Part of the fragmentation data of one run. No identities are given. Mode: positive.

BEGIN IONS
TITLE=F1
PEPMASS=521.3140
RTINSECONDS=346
158.957 31
183.123 27
207.102 29
219.143 31
235.132 30
237.147 50
237.945 34
254.051 30
302.929 32
303.154 26
333.173 59
336.214 170
337.212 61
368.044 28
394.090 30
395.141 30
404.274 27
429.185 47
432.237 33
441.297 35
442.703 36
450.278 61
480.265 36
483.099 44
486.196 48
518.369 28
519.294 28
521.318 999
END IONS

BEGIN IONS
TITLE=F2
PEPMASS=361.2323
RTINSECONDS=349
232.143 7
359.217 17
361.236 999
END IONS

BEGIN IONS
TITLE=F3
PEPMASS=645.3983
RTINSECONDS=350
175.108 46
189.124 22
195.096 33
207.099 320
208.099 83
247.129 139
248.128 27
300.199 20
317.208 141
318.211 71
319.215 31
333.174 35
335.219 999
335.323 26
336.221 202
338.224 23
347.209 24
349.145 46
349.236 22
350.196 21
351.186 35
361.236 29
369.207 45
395.173 31
405.191 22
645.401 38
END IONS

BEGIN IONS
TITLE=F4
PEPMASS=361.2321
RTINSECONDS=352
134.938 5
161.128 8
189.091 7
193.086 7
199.131 7
230.128 23
231.131 8
233.113 8
247.132 7
263.169 6
278.221 7
323.257 6
324.264 6
359.217 18
361.235 999
END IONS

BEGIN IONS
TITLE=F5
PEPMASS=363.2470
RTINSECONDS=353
361.236 410
363.251 999
END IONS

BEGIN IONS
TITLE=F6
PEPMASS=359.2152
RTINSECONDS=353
103.985 116
105.067 96
117.078 116
128.065 98
135.077 400
150.066 164
152.046 102
161.134 224
189.046 110
189.088 450
190.093 142
198.025 104
199.136 148
207.180 118
217.147 102
227.061 114
229.095 100
230.129 999
231.131 114
231.209 172
241.188 96
251.162 94
270.120 106
271.126 144
300.207 102
307.086 96
323.262 148
357.204 224
END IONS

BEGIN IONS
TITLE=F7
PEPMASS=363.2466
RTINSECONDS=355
191.095 15
231.126 34
361.153 15
361.234 660
363.251 999
END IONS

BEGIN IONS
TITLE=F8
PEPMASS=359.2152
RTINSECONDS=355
119.088 69
135.078 188
137.059 72
153.089 74
159.113 74
161.132 118
162.147 90
173.012 81
176.113 71
182.167 74
189.089 410
191.106 94
201.128 82
207.100 74
208.109 77
230.129 999
230.171 75
231.132 189
247.125 95
247.148 85
271.133 657
271.207 97
272.133 180
341.219 120
342.225 153
345.825 71
357.203 387
359.218 596
END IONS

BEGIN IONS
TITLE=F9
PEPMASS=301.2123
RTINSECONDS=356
113.062 331
115.057 257
119.083 450
123.112 292
128.061 336
131.088 599
133.100 252
141.068 470
143.083 425
145.098 381
153.089 297
157.098 376
159.117 371
161.136 406
183.121 262
187.150 500
202.131 396
211.148 302
215.104 272
215.154 302
219.139 366
223.162 321
239.183 307
258.287 608
267.209 321
283.204 663
285.222 900
301.217 999
END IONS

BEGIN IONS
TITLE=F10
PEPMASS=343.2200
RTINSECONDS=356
96.093 74
132.056 66
135.082 97
142.068 73
151.108 80
153.024 78
153.085 66
175.112 99
177.116 87
187.150 66
189.090 80
190.106 90
195.140 66
201.156 64
206.039 69
213.148 76
241.185 69
249.144 88
249.182 80
256.245 90
278.212 73
279.114 83
281.085 71
325.212 272
340.683 69
341.209 80
341.261 180
343.222 999
END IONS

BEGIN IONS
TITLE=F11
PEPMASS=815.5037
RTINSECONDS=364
121.099 65
142.172 63
207.100 80
217.081 63
229.083 75
247.207 93
269.077 66
339.189 68
340.194 87
351.196 85
357.209 85
358.222 92
361.236 511
365.207 63
437.162 68
450.960 68
457.141 80
461.187 78
475.278 76
475.326 66
479.221 70
480.245 76
521.303 92
531.223 68
534.765 75
578.109 71
708.348 70
815.515 999
END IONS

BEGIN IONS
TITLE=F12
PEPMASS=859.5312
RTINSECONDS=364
121.068 45
284.995 40
310.242 39
315.019 36
333.225 36
336.184 36
339.127 42
344.908 39
361.232 108
363.266 36
450.280 62
474.944 37
489.304 36
499.910 39
501.076 41
513.440 40
521.320 999
522.322 287
523.326 79
523.389 37
524.321 37
541.869 36
587.191 36
608.954 36
709.286 38
789.570 39
815.389 39
859.532 206
END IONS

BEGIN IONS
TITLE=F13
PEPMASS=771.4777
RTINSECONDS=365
197.124 97
205.117 103
213.060 79
245.119 81
276.196 101
291.120 95
343.226 109
358.252 83
361.236 999
361.297 89
362.239 510
363.244 215
386.243 97
396.290 95
409.251 87
430.909 85
431.052 97
431.229 79
433.082 101
435.209 91
435.288 97
474.194 89
565.823 79
661.123 103
685.391 105
723.461 103
750.548 103
771.486 834
END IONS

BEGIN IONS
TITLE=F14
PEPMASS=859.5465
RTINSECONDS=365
162.053 34
162.946 34
209.138 39
226.947 44
310.259 37
322.897 34
332.231 39
333.235 38
361.241 80
383.257 34
385.238 46
404.179 37
404.263 45
405.228 44
408.232 35
444.288 38
449.157 36
450.281 48
515.055 38
520.833 39
521.320 999
522.324 336
522.414 39
523.330 138
524.317 38
689.042 38
839.183 37
859.542 110
END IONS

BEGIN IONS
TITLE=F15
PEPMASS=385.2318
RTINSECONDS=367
107.085 30
153.048 29
157.104 28
206.053 26
208.074 24
215.101 28
215.183 28
220.997 27
221.051 37
246.238 32
248.178 25
249.917 31
256.177 25
262.186 26
266.892 26
275.162 29
286.217 29
297.102 28
311.216 24
344.073 31
365.214 24
370.204 29
374.247 39
382.361 24
383.216 22
385.235 999
END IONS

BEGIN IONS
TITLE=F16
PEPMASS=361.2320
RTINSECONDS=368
128.067 35
133.093 34
147.041 30
161.064 32
161.097 30
173.140 31
174.102 32
175.112 63
178.062 38
189.090 30
190.098 106
191.096 29
193.080 30
193.122 29
207.097 32
207.194 29
219.098 52
222.082 34
229.122 34
231.102 77
257.108 29
291.229 29
301.217 38
318.236 33
341.204 51
342.852 34
359.221 134
361.235 999
END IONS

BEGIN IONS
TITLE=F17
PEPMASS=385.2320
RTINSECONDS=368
125.098 67
132.995 49
133.084 56
143.149 45
145.105 71
156.096 62
169.096 52
170.054 47
199.112 56
223.144 59
229.134 56
249.182 47
256.209 47
275.192 37
301.221 61
307.224 55
309.210 76
326.216 46
329.234 51
337.211 76
339.193 46
343.202 55
343.328 78
356.232 60
383.215 52
385.235 999
END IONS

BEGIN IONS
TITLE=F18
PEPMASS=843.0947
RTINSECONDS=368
140.054 57
211.099 41
263.118 90
278.952 46
285.103 150
321.078 42
331.233 43
333.148 42
347.202 41
395.072 350
396.077 54
397.068 315
398.076 61
398.130 41
403.196 38
427.245 45
431.050 999
432.055 124
432.970 41
433.048 816
433.227 52
434.050 196
435.043 451
436.044 94
437.039 79
521.312 56
523.342 44
655.456 40
END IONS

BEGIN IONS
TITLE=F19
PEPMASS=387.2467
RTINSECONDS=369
138.985 38
142.049 49
152.153 45
163.146 47
193.028 38
224.984 35
238.913 43
242.212 36
258.121 35
261.153 43
284.092 36
289.198 35
294.989 38
300.079 55
321.190 40
337.378 43
385.236 382
387.250 999
END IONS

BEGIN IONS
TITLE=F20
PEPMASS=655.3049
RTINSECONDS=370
129.070 92
147.123 104
243.098 76
275.202 77
303.227 79
319.050 74
331.002 85
341.281 77
359.209 90
361.230 359
375.252 95
433.199 104
435.225 117
466.277 79
472.069 106
472.709 89
507.223 79
535.265 133
536.281 77
567.251 76
595.298 330
596.294 120
597.290 82
609.317 84
623.295 74
628.261 103
634.161 73
655.310 999
END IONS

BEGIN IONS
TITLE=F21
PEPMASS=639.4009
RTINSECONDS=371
169.083 69
185.095 75
231.096 64
252.203 72
253.183 70
278.921 114
301.138 84
304.229 67
305.104 76
319.224 64
361.233 345
362.236 119
362.304 75
373.350 62
445.324 72
495.245 66
497.240 64
500.105 61
526.409 64
542.944 80
544.405 69
547.851 62
548.200 62
553.300 72
602.856 61
633.255 66
636.453 83
639.409 999
END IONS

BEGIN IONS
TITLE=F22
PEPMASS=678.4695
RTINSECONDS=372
109.100 244
131.070 375
133.097 272
151.039 301
161.097 312
175.112 227
194.945 290
209.094 346
247.217 346
285.233 238
288.918 267
291.232 250
292.235 267
307.221 284
343.092 255
343.221 426
357.213 261
359.209 244
361.233 409
362.235 999
364.253 426
375.167 255
383.066 250
546.385 250
622.059 255
632.424 244
633.971 238
676.402 437
END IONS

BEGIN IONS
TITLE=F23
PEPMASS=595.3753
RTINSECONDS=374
156.071 39
165.015 43
166.085 48
185.062 41
185.081 42
190.963 44
250.172 38
257.249 45
259.081 43
261.150 39
268.073 40
287.145 70
302.140 45
324.830 50
328.195 51
349.118 38
361.243 41
363.179 45
372.079 41
372.256 41
375.190 39
409.066 43
422.294 39
508.111 40
509.262 41
577.239 44
581.338 41
595.380 999
END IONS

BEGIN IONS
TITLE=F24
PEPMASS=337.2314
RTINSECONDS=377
49.958 46
137.055 64
139.081 40
141.093 41
147.118 39
149.093 496
149.132 48
165.084 63
167.106 46
189.128 42
194.129 86
195.142 39
209.113 54
222.197 39
223.132 143
241.185 62
251.138 43
257.196 42
263.164 102
275.199 39
284.213 40
291.151 43
291.195 56
297.254 50
319.223 117
320.231 85
326.227 41
337.236 999
END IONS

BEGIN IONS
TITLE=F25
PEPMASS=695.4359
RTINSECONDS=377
189.095 74
191.068 295
192.068 116
213.049 96
229.143 74
246.114 81
255.100 95
264.072 81
279.161 84
283.080 81
291.080 89
298.146 74
324.117 81
341.201 165
353.185 105
359.218 510
360.224 116
361.237 999
362.237 169
363.246 103
375.214 74
381.202 137
385.233 361
387.182 89
395.202 74
401.221 76
447.267 84
513.314 74
END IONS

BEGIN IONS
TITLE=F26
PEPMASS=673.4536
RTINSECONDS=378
149.094 109
153.051 61
159.076 102
191.067 477
215.107 63
235.135 102
245.112 112
253.833 60
257.110 136
261.106 60
287.065 59
331.176 57
333.225 62
337.237 265
338.241 75
341.204 92
343.222 60
357.177 139
359.219 999
360.222 403
361.236 388
362.239 104
363.254 97
364.252 97
385.173 59
439.266 56
594.776 57
673.454 57
END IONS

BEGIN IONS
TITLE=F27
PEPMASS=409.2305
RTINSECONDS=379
105.895 95
112.968 95
125.094 74
139.030 76
143.087 74
163.033 74
181.044 80
195.132 74
195.166 82
198.085 87
218.050 87
224.055 97
226.070 84
254.992 102
256.016 78
275.166 80
282.141 87
283.091 74
303.862 78
315.173 87
326.217 80
333.247 98
368.163 84
369.165 89
371.259 85
407.202 80
407.273 123
409.235 999
END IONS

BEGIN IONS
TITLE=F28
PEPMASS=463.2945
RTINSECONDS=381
110.974 600
185.130 783
196.103 783
207.023 916
221.078 732
265.215 766
284.166 933
292.181 666
300.083 699
317.115 750
337.167 799
353.201 849
364.315 666
377.190 966
378.203 999
426.143 583
443.354 699
460.765 616
460.911 583
461.341 550
END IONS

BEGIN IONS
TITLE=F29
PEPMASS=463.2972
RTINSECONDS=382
127.033 124
132.970 119
156.083 89
166.085 87
171.070 87
199.096 96
214.247 115
219.147 115
257.105 89
259.949 94
275.120 99
278.214 115
279.054 87
283.144 82
287.115 85
317.113 112
319.122 94
332.067 112
378.187 92
385.235 154
393.215 85
396.211 92
443.316 85
460.910 112
461.726 115
463.303 999
END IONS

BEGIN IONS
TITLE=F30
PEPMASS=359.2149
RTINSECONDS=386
139.038 178
145.020 93
145.112 106
151.036 999
152.047 176
170.127 99
175.109 92
187.072 115
187.112 158
188.078 201
189.087 92
211.058 185
214.107 115
217.078 138
221.185 93
235.089 110
255.168 183
256.176 95
283.218 115
301.169 93
317.173 93
319.178 99
320.228 101
323.072 102
341.210 503
342.213 142
357.103 291
357.199 113
END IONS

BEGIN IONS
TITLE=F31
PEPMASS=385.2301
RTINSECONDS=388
73.886 90
115.078 78
130.069 75
179.066 84
190.062 68
195.032 81
204.096 67
207.117 68
208.100 73
212.071 70
235.101 84
245.181 68
255.061 84
259.130 126
261.038 73
302.212 71
305.292 78
310.992 84
323.198 999
324.199 224
325.198 71
327.154 73
341.208 255
353.201 71
365.194 109
369.333 70
383.219 227
385.235 904
END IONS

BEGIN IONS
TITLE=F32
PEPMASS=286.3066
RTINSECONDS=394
78.911 32
95.086 33
113.061 28
123.117 26
128.060 30
155.101 35
158.118 29
192.018 28
197.043 26
200.164 39
208.192 37
219.097 28
220.933 30
241.049 26
251.222 36
255.119 31
258.226 30
261.084 23
265.250 29
267.188 27
267.227 37
267.273 32
268.302 29
269.303 35
284.213 38
284.292 29
284.330 50
286.311 999
END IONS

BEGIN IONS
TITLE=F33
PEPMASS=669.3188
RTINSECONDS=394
207.096 137
213.168 88
229.079 100
241.077 92
263.200 103
313.080 88
337.237 147
339.146 88
351.181 94
353.195 229
354.205 111
359.219 159
363.253 147
365.120 90
371.215 159
383.177 94
387.249 94
407.237 105
467.344 127
489.199 94
536.266 100
538.258 90
595.281 312
596.303 109
598.311 111
665.458 102
667.281 100
669.326 999
END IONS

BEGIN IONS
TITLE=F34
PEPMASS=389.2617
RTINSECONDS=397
125.079 91
149.036 85
185.014 87
237.127 87
256.128 101
261.898 82
265.144 74
306.045 97
331.296 80
372.220 85
387.187 80
387.251 380
387.328 103
389.268 999
END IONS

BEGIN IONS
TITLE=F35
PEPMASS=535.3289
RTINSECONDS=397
105.075 69
137.129 57
154.092 57
180.135 55
224.932 55
226.118 66
237.146 364
238.147 88
265.957 61
270.330 60
282.245 59
283.165 67
285.056 67
291.084 52
311.239 62
332.216 331
341.128 54
353.149 61
369.223 52
426.842 54
464.299 191
465.315 90
466.283 61
470.184 59
491.283 62
533.208 55
533.267 54
535.335 999
END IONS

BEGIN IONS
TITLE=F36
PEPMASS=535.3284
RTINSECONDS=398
165.127 47
208.095 68
227.106 46
237.146 999
238.150 140
250.218 103
282.243 98
310.240 143
311.238 69
332.220 433
333.225 58
336.178 47
337.185 48
339.192 54
350.228 48
351.237 78
464.296 339
465.300 144
END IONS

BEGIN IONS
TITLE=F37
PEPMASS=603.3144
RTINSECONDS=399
128.060 61
135.003 61
158.958 73
226.950 58
237.146 94
262.942 87
270.313 84
333.215 63
334.218 79
336.171 84
336.196 69
383.200 83
389.206 58
422.254 58
432.285 89
435.252 74
449.264 63
464.304 172
466.270 69
514.357 79
535.336 999
536.333 320
536.392 97
537.356 116
538.394 63
560.056 66
592.290 66
599.322 61
END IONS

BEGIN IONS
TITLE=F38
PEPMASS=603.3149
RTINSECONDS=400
135.004 54
225.072 46
226.957 54
237.140 59
238.161 61
331.960 58
332.014 51
332.235 97
333.223 101
336.177 59
350.227 87
351.225 48
352.178 49
364.194 51
364.308 50
388.206 54
390.226 59
415.256 58
457.254 54
464.300 278
465.298 73
466.308 48
505.278 49
535.337 999
536.342 458
536.471 49
537.340 120
558.847 48
END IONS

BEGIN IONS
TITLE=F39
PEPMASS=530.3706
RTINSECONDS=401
91.086 45
132.102 59
137.131 147
147.116 44
154.122 58
165.128 63
166.128 54
208.097 89
226.960 46
237.144 221
250.215 202
278.211 214
282.241 70
296.223 46
310.239 361
311.239 85
332.221 147
350.233 76
378.657 42
384.206 56
424.312 46
464.301 183
481.327 439
482.329 124
483.328 59
513.352 999
514.355 290
515.364 64
END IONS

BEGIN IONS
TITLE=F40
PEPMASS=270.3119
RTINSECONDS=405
113.019 122
133.103 116
142.161 147
155.109 134
158.957 107
175.079 110
182.934 110
184.207 519
185.207 391
186.150 116
186.868 116
197.050 113
198.000 138
207.092 144
217.118 125
219.125 189
228.209 177
233.228 110
237.060 147
239.059 113
251.229 138
268.267 999
END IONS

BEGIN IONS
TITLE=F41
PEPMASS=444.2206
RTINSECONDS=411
118.969 433
133.961 402
159.136 474
186.921 515
215.090 433
222.058 628
232.035 412
253.137 433
260.910 443
264.098 463
265.095 433
303.090 566
315.204 412
324.824 422
361.211 422
374.953 433
376.225 649
392.207 597
401.035 504
403.236 412
407.240 680
408.250 814
409.253 680
411.219 525
429.027 433
441.285 896
441.764 463
442.273 999
END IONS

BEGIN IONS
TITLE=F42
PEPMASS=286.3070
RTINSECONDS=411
117.074 69
123.089 86
141.178 67
144.096 61
171.123 78
175.112 59
189.164 61
243.146 67
244.936 55
264.943 55
268.217 56
268.296 130
271.155 63
284.289 139
286.310 999
END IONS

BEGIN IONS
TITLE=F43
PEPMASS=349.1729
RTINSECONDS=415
99.097 830
118.073 630
147.116 661
169.101 768
185.128 861
187.113 784
191.145 722
202.819 830
213.169 630
215.137 722
218.174 661
242.160 722
248.969 692
249.221 646
260.897 892
282.222 692
283.212 707
284.006 707
288.122 753
288.226 692
300.907 814
301.221 676
303.230 661
314.844 814
330.251 615
333.869 646
347.210 692
347.259 999
END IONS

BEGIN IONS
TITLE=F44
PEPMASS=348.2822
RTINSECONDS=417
88.904 549
120.089 624
131.086 762
134.996 524
145.103 524
149.090 574
149.131 649
151.093 512
165.151 612
165.168 562
167.838 612
183.130 524
185.141 562
203.137 600
230.199 612
232.170 624
233.161 737
269.160 537
270.319 724
281.213 600
301.212 662
307.219 524
309.204 600
309.255 587
326.673 624
329.247 999
346.077 662
346.249 649
END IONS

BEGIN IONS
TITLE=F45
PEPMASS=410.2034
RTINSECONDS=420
116.837 127
145.096 139
147.039 104
149.014 168
165.020 125
199.127 156
200.083 145
211.039 130
245.073 104
271.166 113
275.986 116
281.110 104
284.331 125
295.193 104
329.185 133
336.912 104
343.228 110
350.910 122
352.283 272
367.178 107
371.187 139
378.793 162
380.161 136
383.224 133
390.188 104
391.213 110
408.256 130
410.209 999
END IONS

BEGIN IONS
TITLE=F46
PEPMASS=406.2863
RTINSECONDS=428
111.041 366
135.004 321
173.102 589
184.079 339
200.012 455
200.951 455
201.050 464
202.989 455
226.957 384
242.919 419
264.189 392
272.897 330
298.947 401
306.898 348
317.228 437
331.224 892
334.746 419
339.139 339
339.224 384
347.195 375
359.320 509
363.036 375
363.218 437
367.177 366
386.297 607
387.252 999
403.287 464
404.309 384
END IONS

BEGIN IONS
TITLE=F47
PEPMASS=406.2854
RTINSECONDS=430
141.072 612
148.032 716
199.094 686
201.053 582
207.098 626
222.020 731
230.100 552
235.137 910
251.175 776
260.153 567
265.202 820
270.975 671
277.191 567
298.188 582
309.176 761
316.891 582
338.235 686
345.937 686
347.983 567
350.214 850
364.247 567
386.307 999
386.722 686
387.253 596
388.218 596
393.327 716
396.918 626
404.245 582
END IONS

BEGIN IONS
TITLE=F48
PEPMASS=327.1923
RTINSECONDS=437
113.093 81
129.886 81
130.099 86
147.116 116
171.118 79
174.134 88
181.081 86
181.108 90
193.142 127
217.015 88
244.130 134
250.211 103
260.971 92
267.210 329
276.284 114
282.305 90
285.213 81
285.283 101
289.122 86
297.188 86
303.291 94
306.083 92
308.172 90
311.306 90
316.934 81
324.204 97
325.220 125
327.194 999
END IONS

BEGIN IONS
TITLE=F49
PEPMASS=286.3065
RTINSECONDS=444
133.112 55
137.134 54
145.101 59
154.091 62
175.157 48
185.049 62
189.128 50
189.188 49
199.857 50
203.170 53
208.985 58
209.187 46
217.122 48
245.132 50
267.217 53
268.302 58
269.225 50
271.184 53
272.118 51
284.163 67
284.298 69
284.337 109
286.310 999
END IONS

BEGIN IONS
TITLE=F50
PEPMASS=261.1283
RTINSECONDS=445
132.987 87
135.114 70
147.104 70
155.091 84
169.085 73
195.955 70
200.998 57
220.934 81
245.188 78
258.284 101
259.081 55
259.111 93
259.281 62
261.131 999
END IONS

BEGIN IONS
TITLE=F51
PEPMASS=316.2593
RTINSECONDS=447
105.069 148
122.093 42
123.115 56
133.096 46
148.078 46
190.118 57
199.135 47
201.148 42
210.146 63
231.205 48
249.057 44
299.959 53
311.095 54
312.314 47
314.205 59
314.353 67
316.263 999
END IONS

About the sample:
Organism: Cyanobacteria
MS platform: maXis
Preparation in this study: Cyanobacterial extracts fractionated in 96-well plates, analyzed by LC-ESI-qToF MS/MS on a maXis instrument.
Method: LC-ESI-qToF MS/MS, maXis
Project: Cyanobacteria
